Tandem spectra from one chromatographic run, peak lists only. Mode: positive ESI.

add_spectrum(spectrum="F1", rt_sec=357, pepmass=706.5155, msms={87.0404: 30, 99.0769: 38, 108.0820: 97, 115.0682: 14, 117.0860: 62, 118.0898: 17, 137.1053: 43, 146.1088: 12, 157.1257: 11, 166.1270: 35, 175.1315: 100, 204.1484: 20, 233.1745: 61, 234.1777: 18, 251.1841: 13, 262.1913: 34, 291.2204: 29, 337.1090: 13, 365.1363: 51, 366.1442: 26, 367.2689: 34, 425.3139: 13, 702.4474: 28, 702.9550: 50, 703.4589: 37, 703.5404: 33, 704.4934: 12, 704.5352: 13})

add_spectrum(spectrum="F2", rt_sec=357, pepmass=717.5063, msms={81.0274: 17, 99.0773: 20, 117.0869: 68, 157.1014: 18, 157.1190: 15, 175.1303: 41, 185.1147: 34, 186.1214: 100, 214.1368: 19, 215.1433: 44, 216.1486: 17, 233.1717: 24, 244.1675: 50, 272.1945: 15, 273.1871: 53, 301.1981: 14, 302.2079: 25, 313.1926: 15, 331.2109: 22, 371.2504: 20, 387.2354: 19, 389.2516: 36, 447.2895: 83, 505.3375: 41, 563.3696: 33, 621.4190: 28, 679.4508: 35, 715.5319: 37})

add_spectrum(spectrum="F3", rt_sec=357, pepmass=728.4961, msms={115.0718: 2, 116.0737: 1, 117.0870: 2, 159.1374: 2, 175.1335: 2, 214.1441: 2, 233.1752: 2, 236.1638: 1, 337.1024: 3, 337.2444: 1, 344.2457: 1, 439.3564: 1, 485.2440: 1, 503.3086: 1, 592.5764: 1, 679.4659: 2, 723.6620: 1, 724.4623: 2, 724.9684: 5, 725.4734: 6, 725.5237: 3, 725.8281: 1, 725.9560: 2, 726.0276: 5, 726.1574: 3, 726.4836: 4, 726.9907: 1, 728.4946: 100})

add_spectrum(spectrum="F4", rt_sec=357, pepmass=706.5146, msms={101.0932: 10, 108.0811: 33, 115.0693: 20, 117.0876: 79, 137.1048: 33, 157.1192: 23, 166.1264: 43, 175.1308: 100, 195.1498: 32, 204.1521: 42, 233.1732: 88, 234.1817: 18, 262.1953: 21, 263.1950: 12, 291.2174: 28, 309.2320: 17, 320.2360: 11, 349.2599: 16, 365.1338: 20, 366.1378: 11, 367.2737: 16, 397.3940: 12, 425.2912: 13, 483.3650: 17, 702.9549: 50, 703.4820: 29, 703.5172: 28, 704.5333: 23})

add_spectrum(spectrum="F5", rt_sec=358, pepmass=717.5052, msms={81.0244: 16, 99.0758: 21, 115.0715: 48, 117.0896: 56, 157.0978: 19, 175.1331: 48, 185.1158: 39, 186.1209: 100, 206.1366: 20, 214.1357: 17, 215.1454: 70, 233.1742: 20, 243.1531: 22, 244.1635: 54, 273.1869: 36, 302.2120: 32, 313.1963: 19, 387.2377: 24, 389.2509: 37, 447.2937: 31, 503.3187: 26, 505.3296: 31, 563.3787: 52, 564.3798: 26, 621.4197: 48, 713.9805: 29, 714.9764: 20, 715.5439: 25})

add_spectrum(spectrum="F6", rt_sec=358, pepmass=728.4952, msms={117.0884: 4, 186.1224: 3, 233.1677: 2, 244.1628: 5, 246.1393: 1, 331.2101: 4, 331.7325: 2, 337.1070: 3, 360.2544: 1, 423.3617: 2, 447.3050: 2, 448.2950: 2, 505.3210: 2, 563.3750: 2, 680.4698: 1, 682.4298: 1, 685.4457: 1, 686.4462: 1, 719.4839: 1, 724.9655: 3, 725.4282: 2, 725.4705: 4, 725.5995: 2, 725.9788: 1, 726.0226: 1, 726.4586: 3, 726.5130: 3, 728.4980: 100})

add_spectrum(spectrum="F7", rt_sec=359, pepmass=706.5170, msms={87.0389: 21, 99.0746: 29, 108.0830: 32, 115.0720: 24, 117.0873: 100, 118.0784: 14, 137.1032: 83, 157.1194: 22, 166.1265: 24, 175.1276: 46, 195.1465: 15, 204.1518: 30, 215.1651: 14, 233.1738: 75, 251.1819: 11, 262.1922: 11, 273.2078: 15, 291.2228: 31, 365.1352: 30, 367.2575: 13, 417.2429: 12, 425.3065: 15, 483.3582: 19, 657.4595: 12, 702.9288: 13, 703.4728: 40, 703.5270: 41, 704.5282: 34})

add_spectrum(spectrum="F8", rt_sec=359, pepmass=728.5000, msms={81.0266: 2, 115.0739: 3, 117.0878: 3, 137.0928: 3, 166.1234: 3, 175.1338: 3, 197.1126: 2, 215.1572: 3, 233.1724: 3, 259.1661: 2, 302.2052: 4, 331.2324: 4, 338.1111: 4, 349.2550: 2, 485.2509: 3, 513.2365: 2, 664.3305: 2, 685.4155: 2, 724.4670: 3, 725.0123: 3, 725.4979: 3, 725.5377: 4, 725.5881: 4, 726.4841: 3, 726.5584: 4, 726.8457: 2, 726.9797: 3, 728.4966: 100})

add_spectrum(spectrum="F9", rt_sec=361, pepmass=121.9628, msms={98.9316: 6, 103.9486: 5, 117.9501: 6, 121.9627: 100})

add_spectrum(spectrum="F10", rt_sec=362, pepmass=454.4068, msms={98.0710: 4, 107.0760: 3, 125.0899: 3, 133.0984: 6, 137.1285: 3, 145.0960: 2, 147.1153: 3, 155.1036: 3, 161.1300: 2, 171.1137: 3, 229.1191: 2, 232.2141: 3, 309.8097: 3, 315.1577: 3, 315.3082: 4, 381.3542: 3, 395.3693: 11, 396.3702: 7, 401.1477: 3, 406.1808: 3, 410.3259: 3, 423.3677: 3, 436.4194: 3, 438.4297: 3, 439.3473: 3, 452.1614: 4, 452.4194: 3, 454.4052: 100})

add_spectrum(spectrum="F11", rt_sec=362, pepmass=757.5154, msms={117.0885: 25, 133.0782: 5, 139.1108: 7, 159.1400: 6, 173.1145: 7, 175.1288: 10, 184.0778: 6, 184.1114: 5, 197.0851: 5, 267.2740: 7, 285.2528: 6, 291.7155: 6, 297.2466: 5, 331.2271: 5, 341.2122: 5, 387.2533: 6, 423.1837: 6, 549.4036: 6, 679.4639: 6, 725.1903: 5, 753.5524: 10, 754.5004: 7, 754.5583: 7, 754.8438: 6, 755.0596: 5, 755.5085: 9, 755.5892: 27, 757.5178: 100})

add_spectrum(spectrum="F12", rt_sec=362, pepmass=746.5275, msms={81.0322: 21, 115.0704: 48, 117.1001: 22, 151.0432: 22, 175.1318: 36, 186.1227: 71, 214.1418: 20, 215.1428: 43, 233.1799: 38, 244.1628: 36, 267.1784: 21, 273.1812: 55, 291.2160: 25, 331.2311: 20, 331.7152: 19, 332.2169: 20, 360.2620: 23, 365.1329: 27, 389.2496: 30, 411.3581: 27, 564.3766: 21, 620.4130: 29, 737.5386: 23, 738.4778: 25, 743.5129: 44, 743.5659: 27, 744.5737: 31, 744.8383: 100})

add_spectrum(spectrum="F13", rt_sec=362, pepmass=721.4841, msms={87.0406: 13, 99.0770: 7, 103.0716: 7, 108.0808: 11, 117.0899: 25, 133.0565: 8, 145.1197: 10, 175.1323: 18, 177.0882: 7, 195.0088: 8, 215.1439: 9, 233.1714: 11, 264.0419: 8, 267.0023: 7, 337.1220: 8, 350.2443: 9, 365.0763: 9, 371.2632: 8, 372.1899: 8, 395.3829: 7, 407.2965: 7, 482.3510: 9, 533.3660: 11, 563.4117: 12, 668.1216: 11, 718.4915: 11, 719.5173: 27, 721.4852: 100})

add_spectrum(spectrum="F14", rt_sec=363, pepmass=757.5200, msms={101.0918: 2, 108.0821: 2, 117.0881: 4, 159.1378: 4, 162.8987: 2, 175.1279: 3, 204.1536: 2, 224.0970: 2, 233.1770: 5, 248.1399: 2, 291.2062: 2, 312.9554: 2, 365.1418: 3, 366.1388: 2, 400.2712: 2, 423.3571: 2, 439.3003: 2, 497.3483: 2, 560.3282: 2, 581.4619: 2, 650.5837: 2, 754.9937: 3, 755.0572: 2, 755.1890: 3, 755.2985: 3, 755.5900: 12, 755.7451: 2, 757.5195: 100})

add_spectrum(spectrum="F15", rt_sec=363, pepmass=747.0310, msms={81.0258: 13, 101.0928: 17, 117.0866: 18, 157.1016: 26, 157.1184: 24, 175.1395: 45, 186.1214: 40, 187.1226: 15, 206.1382: 17, 215.1445: 64, 233.1724: 32, 234.1833: 19, 244.1659: 38, 245.1595: 17, 273.1835: 37, 303.2136: 15, 389.2520: 36, 447.2948: 28, 505.3404: 29, 679.4728: 17, 737.5000: 19, 743.5104: 21, 744.4935: 17, 744.5328: 17, 744.8466: 57, 745.1770: 100, 745.3812: 19, 745.5066: 54})

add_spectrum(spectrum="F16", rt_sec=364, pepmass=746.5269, msms={99.0768: 23, 115.0712: 22, 117.0874: 42, 157.1006: 30, 157.1219: 17, 175.1339: 23, 185.1160: 33, 186.1217: 40, 206.1432: 15, 214.1371: 16, 215.1432: 100, 243.1602: 19, 244.1651: 56, 251.1842: 16, 273.1889: 63, 302.2106: 34, 313.1995: 15, 331.2287: 28, 331.7414: 15, 389.2500: 27, 447.2911: 43, 561.3657: 17, 563.3781: 33, 564.3687: 14, 621.4202: 15, 679.4600: 27, 737.4969: 17, 744.8409: 94})

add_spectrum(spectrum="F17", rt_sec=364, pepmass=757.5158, msms={81.0619: 1, 99.0768: 1, 147.1144: 2, 157.1179: 2, 175.1411: 3, 195.1647: 1, 214.1571: 1, 244.1676: 1, 267.1764: 1, 337.1021: 2, 443.3112: 1, 447.2818: 1, 485.8409: 1, 591.4765: 1, 604.3015: 1, 619.4544: 1, 621.4167: 3, 666.3229: 2, 677.4564: 2, 737.4981: 2, 753.5618: 1, 754.6227: 2, 755.0416: 2, 755.4662: 2, 755.5563: 7, 755.6047: 3, 755.8353: 1, 757.5183: 100})

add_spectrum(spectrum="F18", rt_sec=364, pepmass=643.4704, msms={87.0424: 3, 99.0773: 3, 117.0872: 6, 166.1263: 7, 171.1426: 3, 175.1288: 6, 195.8038: 4, 196.0715: 2, 233.1731: 6, 254.1422: 3, 338.1068: 3, 383.3316: 2, 391.3049: 6, 423.3335: 2, 423.3721: 3, 425.3909: 3, 473.3586: 2, 478.1260: 4, 479.3817: 3, 483.3620: 3, 485.1849: 2, 541.3916: 4, 601.4915: 3, 640.5165: 2, 640.6133: 3, 641.3268: 3, 641.4825: 7, 643.4762: 100})

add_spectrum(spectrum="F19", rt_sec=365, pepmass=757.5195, msms={101.0919: 1, 108.0826: 3, 117.0894: 2, 157.1028: 1, 175.1316: 2, 186.1048: 1, 186.1230: 2, 215.1433: 2, 233.1732: 2, 273.1842: 1, 305.8721: 1, 337.1021: 1, 354.2017: 1, 360.7741: 1, 389.2477: 1, 447.3109: 2, 487.3208: 1, 489.7018: 1, 621.4161: 2, 661.5311: 1, 747.0515: 1, 754.4991: 1, 754.5683: 1, 754.9936: 2, 755.5418: 3, 755.5981: 3, 756.0146: 2, 757.5181: 100})

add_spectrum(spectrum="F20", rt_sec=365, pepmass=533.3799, msms={79.0541: 9, 97.0964: 9, 241.0690: 10, 241.1576: 6, 251.1343: 7, 262.2268: 7, 266.0508: 6, 267.2346: 7, 281.3023: 23, 282.2791: 19, 283.2787: 11, 299.3036: 18, 323.2961: 7, 341.0432: 6, 363.1759: 6, 399.1974: 6, 409.3634: 8, 411.3781: 12, 458.2521: 6, 489.3631: 7, 507.3074: 9, 516.4045: 7, 527.5031: 7, 530.2740: 16, 530.4631: 7, 530.7543: 8, 531.3852: 36, 533.3818: 100})

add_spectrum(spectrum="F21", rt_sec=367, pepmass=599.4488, msms={171.1349: 3, 197.9738: 1, 199.1183: 2, 206.1758: 2, 231.7822: 2, 277.2618: 2, 279.1978: 2, 280.2402: 2, 343.1662: 2, 385.1851: 1, 403.3218: 2, 411.3673: 2, 415.3571: 1, 435.2998: 2, 449.2040: 2, 507.4276: 10, 508.4147: 4, 515.3960: 2, 516.3926: 5, 545.2556: 2, 558.0229: 2, 581.4474: 2, 582.4401: 2, 584.4492: 2, 596.9053: 2, 597.3392: 2, 597.4716: 13, 599.4476: 100})

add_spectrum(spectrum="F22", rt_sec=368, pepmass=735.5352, msms={87.0403: 12, 99.0757: 28, 101.0913: 20, 108.0812: 33, 115.0708: 28, 117.0870: 49, 118.0882: 14, 133.0860: 15, 137.1024: 29, 157.1196: 36, 159.1366: 17, 166.1260: 23, 173.1078: 12, 175.1321: 83, 176.1313: 14, 195.1469: 19, 200.1192: 30, 204.1555: 69, 233.1738: 100, 234.1767: 12, 262.1981: 20, 287.1849: 13, 291.2131: 25, 305.8745: 12, 320.2385: 13, 425.3190: 12, 733.4941: 17, 733.5612: 13})

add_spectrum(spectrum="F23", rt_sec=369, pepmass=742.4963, msms={101.0932: 9, 115.0711: 10, 117.0884: 16, 137.1007: 6, 157.1002: 6, 175.1273: 12, 186.1182: 11, 233.1743: 10, 243.1572: 12, 244.1670: 9, 267.1748: 9, 301.0605: 5, 341.1089: 5, 365.1443: 11, 371.2433: 6, 389.2491: 6, 447.2869: 16, 454.8357: 6, 488.8179: 6, 505.3298: 6, 517.3664: 6, 559.2239: 6, 563.3865: 12, 739.5627: 19, 739.6578: 8, 740.0200: 6, 740.5646: 17, 742.4958: 100})

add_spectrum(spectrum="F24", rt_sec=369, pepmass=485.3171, msms={89.0559: 21, 107.0659: 5, 132.1000: 5, 137.0955: 4, 141.1611: 5, 155.1788: 4, 163.0678: 5, 169.1986: 5, 173.0735: 5, 177.1146: 17, 182.0076: 5, 195.1219: 53, 196.1274: 8, 244.2293: 6, 255.1459: 7, 255.2665: 6, 281.1687: 5, 320.1508: 5, 339.1943: 5, 354.9398: 5, 358.6656: 7, 383.2975: 4, 405.3579: 100, 406.3590: 17, 441.2991: 8, 443.1701: 5, 465.4361: 6, 483.2601: 9})

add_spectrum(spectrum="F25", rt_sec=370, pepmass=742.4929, msms={83.0813: 6, 87.0388: 6, 159.1305: 6, 175.1335: 9, 197.1144: 9, 244.1676: 16, 272.1580: 6, 273.1868: 8, 299.0616: 13, 309.2441: 9, 331.2307: 6, 359.0298: 8, 409.7491: 6, 430.0753: 7, 431.0861: 8, 438.7824: 8, 493.3519: 6, 496.3337: 12, 497.3630: 6, 504.1075: 10, 505.3238: 8, 526.8397: 7, 619.4065: 9, 621.4200: 8, 739.5743: 10, 739.6594: 10, 740.5813: 13, 742.4896: 100})

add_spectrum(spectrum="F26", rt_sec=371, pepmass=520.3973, msms={101.0935: 53, 123.1123: 43, 155.0792: 52, 204.0983: 47, 216.1964: 50, 227.0259: 42, 227.2108: 50, 235.2321: 40, 249.2214: 45, 255.1095: 38, 262.1069: 50, 266.2460: 63, 273.1245: 40, 291.1178: 42, 335.2907: 48, 362.7139: 37, 459.1984: 37, 459.3098: 72, 463.2721: 70, 478.3524: 100, 478.3862: 62, 480.2849: 40, 481.2592: 63, 486.1609: 40, 490.3868: 40, 517.3724: 77, 518.3729: 53, 518.4359: 47})

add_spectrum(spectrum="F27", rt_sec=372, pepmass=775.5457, msms={99.0775: 31, 101.0939: 20, 115.0733: 35, 117.0883: 35, 157.1032: 29, 159.1376: 25, 175.1272: 39, 186.1218: 100, 214.1329: 24, 215.1464: 57, 233.1726: 25, 243.1507: 19, 244.1580: 28, 273.1849: 28, 302.2038: 46, 331.2239: 22, 445.2798: 33, 447.2930: 39, 467.8079: 26, 495.3234: 23, 506.3742: 19, 583.9033: 22, 679.4567: 34, 737.5199: 18, 771.6705: 25, 772.6982: 22, 773.5220: 20, 775.5402: 41})

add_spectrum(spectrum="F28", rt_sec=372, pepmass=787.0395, msms={87.0774: 4, 117.0866: 4, 159.1369: 4, 179.9986: 4, 215.1462: 4, 233.1660: 4, 281.2704: 5, 302.7090: 4, 337.1066: 8, 359.2074: 5, 365.1330: 14, 365.2592: 6, 369.2318: 4, 411.3639: 4, 423.3493: 6, 603.4966: 4, 659.1225: 6, 723.0844: 5, 764.5009: 4, 783.2144: 5, 783.5287: 26, 783.6033: 9, 783.8710: 41, 784.0632: 14, 784.2037: 21, 784.5645: 17, 785.5319: 29, 787.0434: 100})

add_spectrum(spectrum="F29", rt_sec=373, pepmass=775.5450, msms={99.0765: 32, 101.0905: 40, 115.0721: 38, 117.0877: 56, 157.1033: 60, 157.1183: 44, 159.1375: 24, 175.1307: 59, 185.1146: 30, 186.1223: 88, 215.1424: 50, 233.1729: 39, 244.1655: 89, 273.1874: 100, 291.2172: 42, 302.2061: 71, 302.7124: 26, 331.2294: 66, 337.1072: 27, 389.2640: 85, 447.2974: 43, 505.3449: 26, 506.3427: 26, 563.3832: 71, 621.4235: 39, 679.4578: 22, 737.5079: 36, 773.5633: 23})

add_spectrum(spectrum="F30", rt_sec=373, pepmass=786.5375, msms={157.1013: 3, 157.1183: 2, 233.1927: 3, 235.1631: 2, 365.1393: 6, 375.9448: 2, 447.3076: 3, 449.2922: 2, 463.2899: 2, 473.2931: 2, 506.3383: 2, 543.8807: 2, 588.5272: 4, 621.4366: 3, 622.4194: 2, 737.4981: 2, 750.5866: 3, 764.4501: 2, 779.6813: 2, 783.1993: 2, 783.5458: 12, 783.6390: 5, 783.8763: 14, 784.0679: 4, 784.2070: 8, 784.5794: 6, 784.8881: 2, 786.5372: 100})

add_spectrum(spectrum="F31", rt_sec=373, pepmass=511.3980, msms={109.0634: 2, 113.0508: 2, 117.0852: 2, 137.1049: 2, 157.1237: 2, 173.1456: 2, 175.1215: 2, 181.1669: 2, 204.1146: 3, 227.1239: 2, 231.0984: 5, 231.1585: 2, 267.1149: 2, 296.1844: 3, 344.0125: 2, 376.2058: 3, 379.8113: 2, 427.3402: 4, 428.3414: 8, 467.1578: 3, 469.3989: 3, 472.3633: 3, 481.2686: 3, 508.5824: 48, 509.3480: 3, 509.3904: 2, 509.5878: 31, 511.3976: 100})

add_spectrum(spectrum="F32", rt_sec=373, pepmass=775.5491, msms={101.0900: 22, 117.0876: 69, 157.1051: 25, 157.1204: 37, 175.1300: 89, 185.1155: 33, 186.1241: 100, 215.1428: 79, 233.1739: 40, 243.1587: 20, 244.1660: 85, 272.1779: 32, 273.1872: 68, 291.2183: 31, 301.2004: 19, 302.2051: 28, 331.2218: 22, 331.7313: 21, 360.2476: 34, 389.2538: 47, 390.2624: 20, 447.2913: 30, 505.3377: 33, 603.4095: 20, 619.3936: 20, 621.4138: 45, 679.4582: 24, 737.4983: 25})

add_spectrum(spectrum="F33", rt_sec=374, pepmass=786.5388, msms={137.1037: 1, 157.1039: 1, 175.1304: 2, 180.9970: 1, 186.1219: 1, 273.1868: 2, 358.2734: 1, 365.1397: 2, 366.1471: 1, 389.2500: 2, 447.2930: 1, 505.3418: 1, 555.6788: 1, 563.3639: 1, 563.4086: 2, 606.5601: 1, 621.3983: 2, 659.7191: 1, 750.6125: 2, 783.1739: 2, 783.5313: 3, 783.5848: 4, 783.8705: 6, 784.0584: 2, 784.2075: 6, 784.5540: 3, 785.0145: 2, 786.5384: 100})

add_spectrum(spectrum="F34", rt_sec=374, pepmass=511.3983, msms={87.0307: 4, 109.0962: 4, 118.0936: 5, 127.1414: 5, 137.1044: 10, 250.2560: 6, 254.9422: 4, 290.1769: 4, 309.0188: 5, 345.0869: 5, 428.3562: 9, 430.1564: 5, 453.7946: 4, 473.0359: 4, 508.5815: 100, 509.2223: 5, 509.4199: 4, 509.5825: 68, 511.3994: 33})

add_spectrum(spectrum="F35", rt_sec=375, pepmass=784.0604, msms={101.0929: 21, 102.0950: 20, 117.0874: 68, 137.1061: 25, 157.1190: 20, 166.0945: 20, 175.1329: 54, 215.1447: 38, 223.1340: 28, 250.1504: 26, 251.1900: 25, 334.2249: 22, 338.2220: 20, 365.1360: 100, 447.2907: 26, 467.8094: 19, 469.3551: 23, 505.3328: 32, 519.0296: 22, 563.3795: 25, 679.4537: 45, 721.0680: 24, 737.4908: 19, 781.6169: 72, 781.6644: 20, 782.2021: 31, 784.0550: 73})

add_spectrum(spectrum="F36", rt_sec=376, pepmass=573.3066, msms={89.0596: 4, 109.1000: 5, 124.0828: 4, 177.1180: 5, 197.0804: 3, 261.1101: 3, 264.1683: 3, 277.9677: 3, 319.1877: 3, 320.1895: 4, 321.1416: 4, 337.1032: 9, 347.0566: 4, 376.2218: 3, 383.2916: 4, 383.3385: 5, 384.3267: 3, 398.3488: 6, 412.3687: 3, 434.1424: 3, 469.3234: 4, 493.3192: 3, 493.4030: 6, 514.0180: 3, 546.5601: 3, 555.3548: 3, 571.5172: 3, 573.3017: 100})

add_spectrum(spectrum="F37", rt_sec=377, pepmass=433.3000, msms={164.9790: 10, 179.0067: 13, 180.0286: 5, 194.9971: 18, 196.9699: 5, 197.0118: 12, 198.0099: 7, 198.9926: 4, 210.9931: 9, 211.0249: 5, 213.0016: 8, 215.0073: 5, 229.0007: 11, 230.9981: 6, 247.0189: 8, 267.0874: 10, 269.0894: 5, 275.2857: 5, 281.1044: 12, 282.1095: 7, 283.0638: 4, 283.0959: 6, 333.1343: 5, 379.7747: 5, 413.3808: 11, 431.2664: 6, 431.3355: 6, 433.3000: 100})

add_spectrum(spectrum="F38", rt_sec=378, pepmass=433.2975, msms={142.9697: 4, 150.0208: 4, 164.9821: 7, 165.0024: 5, 180.9812: 6, 197.0054: 21, 198.9974: 7, 199.9922: 5, 205.1205: 5, 211.9893: 9, 213.0080: 14, 214.9842: 10, 216.9878: 8, 225.9513: 5, 229.0010: 9, 259.0235: 5, 267.0634: 4, 267.0897: 10, 268.0999: 6, 281.1101: 20, 283.0793: 7, 297.1055: 6, 373.2126: 5, 413.2667: 5, 413.3592: 6, 431.2390: 7, 431.3920: 4, 433.3004: 100})

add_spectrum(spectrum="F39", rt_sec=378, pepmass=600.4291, msms={108.0826: 10, 115.0625: 10, 115.1075: 12, 124.0896: 20, 173.1535: 13, 174.1294: 12, 214.1572: 38, 231.1948: 13, 281.1057: 15, 285.2601: 12, 310.2534: 11, 319.1907: 15, 337.1034: 11, 347.2780: 11, 395.3658: 22, 396.3705: 24, 413.3803: 33, 469.3590: 11, 507.4182: 57, 508.4177: 48, 515.3864: 20, 517.3962: 19, 558.0282: 17, 581.4496: 18, 597.2685: 11, 597.4642: 100, 598.2934: 10, 598.4650: 69})

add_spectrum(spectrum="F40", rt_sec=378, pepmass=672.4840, msms={83.0783: 8, 137.1027: 13, 144.0816: 9, 166.1289: 14, 175.1322: 17, 176.1341: 9, 186.1227: 21, 198.1544: 8, 206.1372: 10, 273.1851: 14, 281.1480: 8, 302.7137: 8, 330.7067: 10, 333.2065: 9, 339.2283: 12, 395.2446: 13, 407.3800: 14, 425.3799: 11, 460.2920: 9, 469.3440: 8, 505.3687: 8, 507.4203: 24, 508.4100: 11, 574.7789: 8, 583.4135: 10, 652.5074: 13, 669.5244: 100, 670.5276: 76})

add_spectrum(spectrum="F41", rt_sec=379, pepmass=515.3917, msms={95.0414: 6, 123.1145: 6, 172.9411: 5, 181.0467: 7, 189.1621: 6, 196.1247: 7, 207.1369: 6, 208.9033: 6, 239.1226: 8, 251.1224: 6, 252.1345: 6, 275.1806: 7, 280.2399: 7, 283.2671: 10, 289.0603: 6, 305.8036: 7, 318.7912: 7, 319.2261: 5, 365.1717: 8, 382.8027: 5, 397.2712: 5, 411.3623: 6, 414.8264: 7, 418.1258: 6, 419.3907: 6, 427.3597: 6, 513.4713: 5, 515.3936: 100})

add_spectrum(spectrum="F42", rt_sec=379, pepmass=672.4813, msms={117.0882: 6, 117.9371: 8, 157.0981: 7, 157.1128: 7, 175.1297: 14, 186.1263: 9, 189.1639: 10, 197.1519: 6, 215.1510: 10, 228.9908: 8, 231.2159: 7, 235.1698: 12, 247.1499: 8, 339.0617: 7, 339.2277: 27, 340.2320: 11, 358.7779: 7, 411.3715: 15, 469.3478: 9, 471.3675: 10, 486.8431: 7, 507.4225: 25, 508.4198: 11, 545.8510: 7, 669.4777: 8, 669.5257: 100, 669.5997: 9, 670.5281: 52})

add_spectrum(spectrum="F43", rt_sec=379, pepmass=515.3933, msms={82.9380: 5, 89.0543: 5, 173.0974: 6, 197.1177: 7, 223.2049: 5, 225.1861: 6, 233.1159: 6, 239.0853: 5, 263.0595: 6, 266.1439: 6, 291.1125: 5, 297.2093: 7, 311.1575: 5, 347.1825: 6, 368.2174: 6, 403.2374: 8, 412.3665: 5, 415.0389: 5, 421.9425: 5, 455.9882: 7, 459.3090: 7, 465.9596: 5, 475.3852: 5, 494.5405: 5, 504.3615: 5, 511.2188: 6, 513.2643: 5, 515.3912: 100})

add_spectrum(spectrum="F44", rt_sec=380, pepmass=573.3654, msms={89.0554: 25, 121.0977: 11, 133.0784: 23, 149.0939: 14, 177.1065: 28, 178.1192: 11, 183.0954: 12, 195.1194: 12, 217.1044: 14, 231.2096: 11, 239.2315: 14, 241.1582: 11, 270.0396: 11, 283.1838: 22, 316.9510: 13, 337.1116: 25, 411.3761: 11, 412.3709: 19, 428.2616: 14, 493.4103: 100, 494.4159: 29, 512.9608: 12, 553.4304: 11, 570.4344: 20, 571.0341: 13, 571.4041: 13, 571.4523: 22, 571.5306: 15})

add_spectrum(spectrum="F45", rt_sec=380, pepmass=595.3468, msms={507.4184: 9, 515.3923: 100, 516.3961: 32, 517.3967: 4})

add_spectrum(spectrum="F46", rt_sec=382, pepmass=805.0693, msms={87.0400: 22, 99.0779: 69, 101.0910: 23, 117.0864: 100, 157.1212: 31, 159.1363: 20, 175.1315: 49, 185.1115: 24, 186.1218: 79, 214.1354: 31, 215.1440: 70, 233.1778: 37, 243.1532: 38, 244.1647: 68, 272.1790: 31, 273.1873: 87, 302.2032: 33, 302.7103: 50, 331.2294: 55, 331.7343: 23, 360.2479: 20, 389.2484: 24, 447.3131: 29, 505.3331: 83, 563.3773: 43, 679.4565: 28, 737.4995: 60, 795.5471: 25})

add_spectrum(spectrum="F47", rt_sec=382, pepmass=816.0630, msms={92.0613: 2, 103.0694: 2, 117.0812: 4, 159.1263: 3, 175.1314: 6, 186.1176: 2, 207.1411: 4, 313.1927: 2, 331.2036: 2, 337.1070: 2, 355.0691: 3, 369.2525: 2, 389.2522: 2, 409.7874: 2, 467.3105: 3, 503.3350: 3, 505.1055: 3, 546.3523: 3, 617.3342: 2, 642.4663: 2, 652.5906: 5, 669.6751: 2, 679.4370: 3, 812.5886: 2, 813.0816: 8, 813.5569: 6, 814.5540: 17, 816.0618: 100})

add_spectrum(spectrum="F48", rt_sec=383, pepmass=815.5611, msms={99.0758: 1, 101.0924: 2, 117.0892: 2, 152.0775: 1, 175.1299: 1, 186.1224: 3, 215.1374: 3, 233.1712: 3, 273.1859: 1, 281.0534: 2, 291.2161: 1, 355.0684: 1, 380.7578: 1, 389.2556: 1, 503.3258: 2, 505.3332: 2, 513.3459: 1, 563.3777: 2, 603.4151: 1, 634.5742: 1, 663.4581: 1, 737.5202: 1, 812.5836: 3, 813.0802: 6, 813.1517: 1, 813.5779: 7, 813.7571: 1, 815.5600: 100})

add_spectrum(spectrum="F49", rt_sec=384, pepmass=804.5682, msms={99.0766: 19, 101.0916: 23, 115.0718: 32, 117.0880: 52, 157.1002: 54, 175.1294: 57, 186.1233: 100, 206.1391: 30, 215.1438: 49, 233.1767: 39, 244.1642: 69, 273.1855: 59, 302.2065: 43, 331.2303: 38, 331.7276: 20, 389.2606: 48, 418.2798: 18, 447.2914: 30, 505.3419: 56, 563.3703: 30, 677.4372: 18, 679.4641: 24, 737.5009: 36, 738.5096: 18, 800.5372: 36, 801.0359: 55, 801.5362: 49, 802.0323: 19})

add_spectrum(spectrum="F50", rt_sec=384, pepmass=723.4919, msms={383.1388: 5, 439.2024: 10, 495.2656: 19, 496.2697: 7, 551.3265: 24, 552.3308: 8, 607.3901: 41, 608.3925: 15, 663.4553: 100, 664.4573: 42, 665.4611: 11, 685.4352: 19, 686.4370: 8})

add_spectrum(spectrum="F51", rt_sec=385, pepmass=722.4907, msms={439.2050: 7, 495.2656: 19, 496.2682: 6, 551.3289: 32, 552.3346: 10, 607.3901: 40, 608.3950: 19, 663.4539: 100, 664.4553: 46, 665.4592: 7, 685.4348: 15, 686.4435: 4})

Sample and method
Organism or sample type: Homo sapiens
Acquired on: maXis
Sample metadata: material: skin; clinical group: healthy
Title: DrugMetabolism
